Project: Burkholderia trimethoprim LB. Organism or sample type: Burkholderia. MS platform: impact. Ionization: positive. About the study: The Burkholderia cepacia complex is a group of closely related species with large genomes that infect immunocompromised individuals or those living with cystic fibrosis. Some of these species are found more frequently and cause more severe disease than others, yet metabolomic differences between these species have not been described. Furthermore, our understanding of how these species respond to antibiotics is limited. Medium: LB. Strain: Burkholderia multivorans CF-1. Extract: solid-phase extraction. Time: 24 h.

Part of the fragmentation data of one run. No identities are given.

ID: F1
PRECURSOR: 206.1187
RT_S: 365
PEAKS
Mz:183.116 | height:100
Mz:181.054 | height:7
Mz:180.048 | height:12
Mz:174.111 | height:12

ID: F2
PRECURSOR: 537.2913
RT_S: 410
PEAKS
Mz:537.291 | height:100
Mz:535.275 | height:7
Mz:352.114 | height:8
Mz:283.129 | height:9
Mz:235.083 | height:6
Mz:167.144 | height:7
Mz:152.091 | height:7
Mz:134.081 | height:7
Mz:110.063 | height:6
Mz:70.065 | height:7

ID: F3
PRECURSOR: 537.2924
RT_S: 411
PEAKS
Mz:537.291 | height:100
Mz:535.276 | height:11
Mz:369.141 | height:8
Mz:352.113 | height:9
Mz:283.129 | height:7
Mz:235.082 | height:7
Mz:152.092 | height:6
Mz:134.082 | height:12
Mz:116.071 | height:7
Mz:70.066 | height:10

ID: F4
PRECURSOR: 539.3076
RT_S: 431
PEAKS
Mz:539.307 | height:100
Mz:537.291 | height:6
Mz:357.141 | height:8
Mz:346.201 | height:7
Mz:277.115 | height:12
Mz:152.092 | height:6
Mz:134.082 | height:8
Mz:129.103 | height:7
Mz:116.070 | height:9
Mz:70.066 | height:7

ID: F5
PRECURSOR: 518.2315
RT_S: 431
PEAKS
Mz:518.231 | height:100
Mz:387.211 | height:6
Mz:375.210 | height:8
Mz:346.089 | height:11
Mz:331.067 | height:6
Mz:314.064 | height:8
Mz:301.099 | height:6
Mz:116.071 | height:8
Mz:110.071 | height:10
Mz:70.066 | height:6

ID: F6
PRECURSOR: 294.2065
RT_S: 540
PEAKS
Mz:294.206 | height:100
Mz:278.095 | height:11
Mz:261.091 | height:9
Mz:220.170 | height:6
Mz:215.086 | height:8
Mz:210.185 | height:6
Mz:208.170 | height:5
Mz:124.077 | height:4
Mz:122.060 | height:5
Mz:110.061 | height:5

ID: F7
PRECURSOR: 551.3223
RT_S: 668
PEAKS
Mz:551.322 | height:100
Mz:495.296 | height:16
Mz:384.179 | height:5
Mz:369.158 | height:6
Mz:343.141 | height:10
Mz:328.153 | height:8
Mz:276.158 | height:5
Mz:262.216 | height:6
Mz:120.044 | height:15

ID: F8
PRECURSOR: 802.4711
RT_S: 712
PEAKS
Mz:802.470 | height:100
Mz:656.404 | height:4
Mz:655.404 | height:9

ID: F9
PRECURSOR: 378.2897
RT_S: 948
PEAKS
Mz:378.288 | height:100
Mz:341.305 | height:32
Mz:131.002 | height:37
Mz:112.029 | height:22

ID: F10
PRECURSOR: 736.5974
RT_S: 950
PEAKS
Mz:558.444 | height:3
Mz:557.943 | height:7
Mz:557.440 | height:10
Mz:382.301 | height:18
Mz:381.297 | height:100
Mz:379.290 | height:2
Mz:378.790 | height:7
Mz:378.288 | height:14
Mz:245.159 | height:1

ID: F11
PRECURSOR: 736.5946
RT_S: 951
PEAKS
Mz:558.446 | height:2
Mz:557.943 | height:7
Mz:557.441 | height:10
Mz:383.304 | height:1
Mz:382.301 | height:18
Mz:381.297 | height:100
Mz:379.291 | height:2
Mz:378.790 | height:8
Mz:378.288 | height:14
Mz:245.158 | height:2

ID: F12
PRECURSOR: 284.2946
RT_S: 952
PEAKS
Mz:284.294 | height:100
Mz:184.075 | height:3
Mz:173.084 | height:10
Mz:130.123 | height:2
Mz:116.106 | height:6
Mz:102.091 | height:4
Mz:72.044 | height:3
